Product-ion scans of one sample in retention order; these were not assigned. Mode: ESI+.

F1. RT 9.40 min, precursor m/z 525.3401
525.3411/100, 341.3021/13, 185.0400/7, 522.5978/4, 342.3091/3

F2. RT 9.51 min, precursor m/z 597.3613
597.3616/100, 257.0630/15, 185.0417/6, 341.3075/6, 507.3304/5, 342.3092/3, 258.0666/3, 413.3221/3, 347.2876/2, 435.3108/2, 485.3520/2, 365.0998/2, 299.0643/2

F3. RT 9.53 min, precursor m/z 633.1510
633.1498/100, 357.0681/22, 355.0708/13, 301.0595/11, 299.0626/11, 223.0663/11, 356.0707/10, 373.0956/9, 287.0099/7, 358.0702/7, 225.0636/7, 224.0657/6, 300.0648/6, 359.0295/6, 361.0254/5, 167.0550/5, 225.0418/4, 285.0133/4

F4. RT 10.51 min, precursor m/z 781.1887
781.1868/100, 184.0726/52, 356.0706/19, 355.0715/18, 357.0676/14, 299.0625/13, 223.0632/10, 301.0578/9, 359.0256/9, 285.0114/7, 361.0255/7, 371.1039/7, 431.0870/7, 300.0624/6, 225.0549/6, 373.0924/6, 358.0720/5, 360.0335/5

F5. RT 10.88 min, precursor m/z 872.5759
872.5771/100, 184.0727/7, 507.4008/6, 591.3667/4, 508.4102/4, 707.4448/4, 575.5057/4, 533.3262/4, 475.2827/3, 365.1079/3, 765.5135/3

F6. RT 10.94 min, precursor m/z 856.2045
856.2073/100, 356.0726/26, 357.0670/25, 355.0713/25, 299.0607/13, 685.5422/13, 358.0712/11, 361.0279/10, 360.0303/9, 371.1011/9, 285.0094/8, 372.1035/8, 359.0284/7, 373.0968/7, 686.5394/7, 287.0068/6, 301.0628/6, 223.0627/6

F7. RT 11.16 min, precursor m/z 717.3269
549.4136/100, 550.4160/34, 383.3193/11, 405.2965/8, 327.2539/5, 551.4130/5, 349.2340/5, 127.1104/3, 384.3192/2, 406.3020/2, 549.3140/2, 328.2574/2, 355.2817/2, 377.2702/2, 195.0884/1, 183.1728/1, 350.2426/1

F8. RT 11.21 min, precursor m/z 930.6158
930.6166/100, 365.1068/5, 928.6185/4, 707.4587/3, 591.3733/3, 475.2896/3, 549.4066/3, 649.4210/3

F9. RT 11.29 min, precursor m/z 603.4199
535.4338/100, 536.4384/46, 537.4433/10, 90.9761/8, 601.4649/7, 535.3750/6, 601.5188/6, 601.4006/6

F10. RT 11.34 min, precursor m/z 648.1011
648.1014/100, 645.5399/17, 646.5499/8, 632.0804/6, 391.2824/5, 87.0437/5, 534.3251/4

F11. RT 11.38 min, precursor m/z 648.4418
648.4398/100, 535.4349/26, 645.5352/20, 632.0920/14, 632.4298/12, 646.5488/10, 645.4440/9, 365.1105/8

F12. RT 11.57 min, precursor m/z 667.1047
667.1027/100, 651.4435/7, 651.7751/7, 452.2879/6, 649.4177/6, 365.1072/6, 417.2216/5, 389.2503/5

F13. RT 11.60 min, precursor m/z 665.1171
651.7650/100, 311.2930/70, 651.4409/67, 663.4696/57, 417.2590/55, 158.9632/50, 475.2943/49

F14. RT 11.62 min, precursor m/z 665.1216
651.7653/100, 652.1041/86, 663.4741/85, 417.2448/61, 311.2900/59, 475.2895/58, 651.4415/49, 651.8098/48, 577.4490/46, 591.3783/43

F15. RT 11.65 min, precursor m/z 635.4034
577.4440/100, 578.4480/42, 80.9486/40, 433.3265/10, 633.4527/8, 355.2853/7, 383.3180/6, 579.4523/5

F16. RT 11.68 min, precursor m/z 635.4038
577.4452/100, 578.4492/37, 80.9484/21, 579.4534/8, 82.9449/7, 411.3449/7, 355.2905/7, 633.5054/5, 433.3254/5, 633.4296/4, 633.3372/3

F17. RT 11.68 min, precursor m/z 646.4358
577.4448/100, 578.4477/37, 411.3475/10, 355.2824/9, 579.4531/8, 433.3269/5, 377.2691/4, 383.3107/4, 155.1448/3, 356.2876/2, 434.3282/2, 440.3809/2, 90.9762/2, 405.2997/2, 412.3472/2, 127.1116/2, 109.1011/1, 406.3064/1

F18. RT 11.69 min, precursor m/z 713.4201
577.4440/100, 578.4476/37, 579.4503/11, 355.2840/7, 377.2553/4, 711.4259/4, 405.2960/4, 433.3256/4, 461.3514/3

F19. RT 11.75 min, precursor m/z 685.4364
685.4366/100

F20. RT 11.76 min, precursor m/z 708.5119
607.3915/100, 551.3303/87, 663.4544/81, 495.2679/62, 608.3952/50, 664.4559/39, 552.3352/35, 496.2719/17, 439.2024/11, 609.3936/10, 665.4620/7, 553.3334/6, 686.7844/3, 497.2709/3, 440.2030/2, 686.1183/2, 708.5173/2, 705.7905/2

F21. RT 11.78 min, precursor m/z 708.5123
551.3295/100, 607.3925/99, 663.4534/81, 495.2676/80, 608.3938/42, 664.4578/36, 552.3327/34, 496.2707/22, 439.2030/12, 609.3994/7, 553.3331/7, 665.4689/5, 497.2741/5, 440.2085/4, 666.4600/2, 686.4591/2, 706.1306/2, 664.3744/2

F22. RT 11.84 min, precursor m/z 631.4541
563.4667/100, 564.4693/44, 90.9776/11, 565.4720/10, 563.3733/2

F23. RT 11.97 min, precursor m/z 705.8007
705.8027/100, 663.4547/15, 551.3307/13, 495.2617/12, 641.5176/11, 607.3948/10, 703.5386/10, 563.4617/8, 423.2579/7, 608.4007/6, 496.2782/5, 162.9991/5

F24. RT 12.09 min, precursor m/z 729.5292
661.5372/100, 662.5410/47, 685.4364/41, 686.4384/26, 705.8018/11, 663.5453/10, 439.3790/9, 461.3661/8, 727.4664/8, 705.4738/5, 706.1260/5, 462.3665/5, 727.5745/4, 664.5392/4, 727.6407/4

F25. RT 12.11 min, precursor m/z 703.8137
690.1373/100, 641.5087/97, 503.3811/93, 495.2585/84, 690.7972/84, 690.4562/83, 321.2386/76, 423.2733/75, 607.4012/72

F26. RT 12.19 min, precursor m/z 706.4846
706.4818/100, 703.5486/28, 704.5455/14, 607.3943/10, 551.3280/9, 663.4573/5, 495.2762/5, 552.3287/5, 621.4213/5

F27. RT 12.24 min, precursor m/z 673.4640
605.4753/100, 606.4814/40, 383.3175/13, 405.2987/12, 607.4879/8, 439.3768/7, 461.3548/5, 384.3173/5, 90.9763/3, 406.3013/3, 411.3430/2, 183.1746/2, 669.9428/2

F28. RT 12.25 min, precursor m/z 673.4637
605.4764/100, 606.4800/47, 383.3163/13, 405.2967/9, 607.4835/8, 439.3819/6, 384.3195/3, 461.3642/3, 440.3772/3, 183.1739/3, 406.3054/2, 127.1118/2, 605.3571/2, 109.1055/1, 462.3612/1, 383.2418/1

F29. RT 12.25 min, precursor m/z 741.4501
605.4756/100, 606.4791/41, 383.3163/14, 405.2997/9, 439.3788/7, 607.4761/7, 461.3652/5, 384.3231/5, 411.3511/3

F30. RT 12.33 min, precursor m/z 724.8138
724.8131/100, 685.4371/35, 686.4409/13, 605.4816/12, 510.3221/9, 687.4392/8, 709.8096/6, 148.9992/6, 423.2561/6

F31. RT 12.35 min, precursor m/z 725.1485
725.1481/100, 685.4348/24, 686.4392/13, 709.8250/10, 661.5389/9, 605.4695/7, 710.4751/7, 662.5442/5, 475.2899/5, 661.4849/4

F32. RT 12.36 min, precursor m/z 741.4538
605.4761/100, 606.4825/40, 383.3218/11, 607.4807/10, 405.2969/7, 355.2867/5

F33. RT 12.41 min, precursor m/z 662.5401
662.5394/100, 383.3147/43, 405.2994/40, 551.5033/36

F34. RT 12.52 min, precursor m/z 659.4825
591.4964/100, 592.4991/40, 90.9747/5, 593.5007/4, 383.3176/3

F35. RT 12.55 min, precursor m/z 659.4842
591.4971/100, 592.4987/52, 593.5049/12, 90.9765/6

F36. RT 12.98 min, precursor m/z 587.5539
587.5505/100, 587.4105/4

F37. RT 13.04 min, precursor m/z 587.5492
587.5486/100, 587.4354/2

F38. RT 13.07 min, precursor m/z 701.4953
633.5079/100, 634.5109/38, 411.3491/11, 635.5171/10, 433.3301/6, 90.9789/3, 461.3576/3, 383.3180/2, 439.3749/2, 489.3910/2, 155.1445/2, 698.4519/2, 412.3605/1, 365.1053/1

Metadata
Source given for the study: food metagenome
Mass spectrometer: maXis
Preparation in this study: Ethanol extraction of food; C18 reversed-phase UHPLC, Bruker maXis Impact QTOF, positive polarity LC-MS/MS.
Run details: method: C18 RP-UHPLC, positive mode, maXis Impact; material: Baby_Ruth; extract: ethanol
Study: GFOP - Food - Plate23 candy complex
Tags: Global FoodOmics, GFOP, food, candy, complex foods, metabolome
MassIVE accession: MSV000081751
